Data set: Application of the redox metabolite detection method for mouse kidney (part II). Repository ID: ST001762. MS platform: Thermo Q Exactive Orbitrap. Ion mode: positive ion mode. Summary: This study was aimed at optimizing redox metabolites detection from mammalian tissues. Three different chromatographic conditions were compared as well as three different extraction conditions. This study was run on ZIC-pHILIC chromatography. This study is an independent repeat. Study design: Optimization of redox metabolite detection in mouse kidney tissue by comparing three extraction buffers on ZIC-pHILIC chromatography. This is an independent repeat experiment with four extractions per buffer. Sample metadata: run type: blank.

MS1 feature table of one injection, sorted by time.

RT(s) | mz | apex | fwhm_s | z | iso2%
8 | 140.107 | 5.8e5 | 23 | - | -
8 | 163.075 | 5.8e5 | 4 | - | -
8 | 171.138 | 5.3e5 | 4 | - | -
8 | 167.107 | 5.2e5 | 4 | - | -
8 | 223.192 | 5.2e5 | 16 | - | -
8 | 185.092 | 5.0e5 | 29 | - | -
8 | 74.079 | 4.9e5 | 4 | - | -
8 | 209.176 | 4.9e5 | 16 | - | -
8 | 117.091 | 4.8e5 | 23 | - | -
8 | 151.123 | 4.6e5 | 9 | - | -
8 | 151.112 | 4.6e5 | 4 | - | -
8 | 70.065 | 4.6e5 | 4 | - | -
8 | 185.154 | 4.4e5 | 4 | - | -
8 | 141.091 | 4.0e5 | 17 | - | -
8 | 111.117 | 3.8e5 | 7 | - | -
8 | 128.107 | 3.6e5 | 4 | - | -
8 | 136.022 | 2.8e5 | 9 | - | -
10 | 124.097 | 4.9e5 | 10 | - | -
10 | 88.112 | 4.9e5 | 44 | - | -
10 | 177.149 | 3.5e5 | 41 | - | -
10 | 279.254 | 2.9e5 | 7 | - | -
13 | 400.097 | 3.2e5 | 10 | - | -
14 | 403.259 | 5.6e5 | 25 | - | -
14 | 435.301 | 4.6e5 | 36 | - | -
14 | 484.317 | 4.6e5 | 35 | - | -
14 | 442.291 | 4.3e5 | 39 | - | -
14 | 404.291 | 4.2e5 | 41 | - | -
14 | 211.192 | 3.8e5 | 10 | - | -
14 | 426.210 | 3.3e5 | 33 | - | -
14 | 375.248 | 3.2e5 | 36 | - | -
14 | 256.132 | 3.1e5 | 13 | - | -
14 | 440.279 | 3.0e5 | 28 | - | -
14 | 372.228 | 3.0e5 | 6 | - | -
14 | 237.207 | 2.9e5 | 12 | - | -
14 | 407.254 | 2.9e5 | 19 | - | -
14 | 358.223 | 2.7e5 | 22 | - | -
16 | 350.233 | 4.0e5 | 38 | - | -
16 | 185.159 | 3.7e5 | 9 | - | -
16 | 301.212 | 3.6e5 | 22 | - | -
16 | 402.094 | 3.6e5 | 15 | - | -
16 | 298.212 | 3.6e5 | 48 | - | -
16 | 177.045 | 3.2e5 | 17 | - | -
16 | 472.340 | 3.2e5 | 20 | - | -
16 | 336.217 | 3.1e5 | 17 | - | -
16 | 320.206 | 2.6e5 | 10 | - | -
16 | 327.239 | 2.6e5 | 7 | - | -
16 | 477.296 | 2.6e5 | 15 | - | -
17 | 379.270 | 5.1e5 | 19 | - | -
17 | 472.302 | 5.0e5 | 42 | - | -
17 | 313.259 | 4.3e5 | 23 | - | -
17 | 546.354 | 4.3e5 | 42 | - | -
17 | 285.217 | 4.2e5 | 15 | - | -
17 | 423.285 | 4.0e5 | 23 | - | -
17 | 341.243 | 3.5e5 | 15 | - | -
17 | 371.229 | 2.9e5 | 15 | - | -
17 | 352.212 | 2.6e5 | 17 | - | -
19 | 359.253 | 4.2e5 | 100 | - | -
19 | 358.270 | 3.0e5 | 41 | - | -
19 | 171.120 | 2.2e5 | 13 | - | -
20 | 248.160 | 2.7e5 | 20 | - | -
22 | 387.284 | 2.5e5 | 17 | - | -
22 | 437.277 | 2.3e5 | 13 | - | -
22 | 216.066 | 2.3e5 | 10 | - | -
22 | 213.123 | 2.3e5 | 10 | - | -
23 | 172.170 | 2.8e5 | 9 | - | -
23 | 467.312 | 2.6e5 | 17 | - | -
24 | 189.149 | 4.5e5 | 44 | - | -
24 | 192.138 | 4.2e5 | 106 | - | -
24 | 136.105 | 3.6e5 | 22 | - | -
24 | 537.166 | 3.6e5 | 39 | - | -
27 | 212.128 | 3.6e5 | 17 | - | -
29 | 242.117 | 3.5e5 | 7 | - | -
29 | 379.238 | 2.7e5 | 13 | - | -
30 | 572.489 | 5.0e5 | 70 | - | -
30 | 284.211 | 4.1e5 | 22 | - | -
30 | 461.286 | 2.7e5 | 10 | - | -
30 | 259.132 | 2.4e5 | 10 | - | -
32 | 131.162 | 3.6e5 | 86 | - | -
32 | 437.276 | 3.4e5 | 42 | - | -
32 | 441.271 | 3.3e5 | 12 | - | -
32 | 193.144 | 2.9e5 | 19 | - | -
32 | 255.134 | 1.8e5 | 13 | - | -
33 | 400.296 | 5.0e5 | 45 | - | -
33 | 372.228 | 3.9e5 | 68 | - | -
33 | 391.189 | 3.7e5 | 22 | - | -
33 | 317.207 | 3.6e5 | 70 | - | -
33 | 278.138 | 2.6e5 | 25 | - | -
33 | 186.113 | 2.3e5 | 12 | - | -
35 | 421.270 | 5.1e5 | 86 | - | -
35 | 359.218 | 4.9e5 | 25 | - | -
35 | 171.103 | 3.7e5 | 89 | - | -
35 | 391.244 | 3.5e5 | 68 | - | -
35 | 176.107 | 2.6e5 | 32 | - | -
35 | 126.103 | 2.3e5 | 7 | - | -
36 | 383.204 | 4.7e5 | 100 | - | -
36 | 149.013 | 3.1e5 | 44 | - | -
36 | 290.186 | 2.6e5 | 13 | - | -
38 | 365.228 | 3.2e5 | 38 | - | -
38 | 433.233 | 2.5e5 | 16 | - | -
38 | 317.171 | 2.4e5 | 7 | - | -
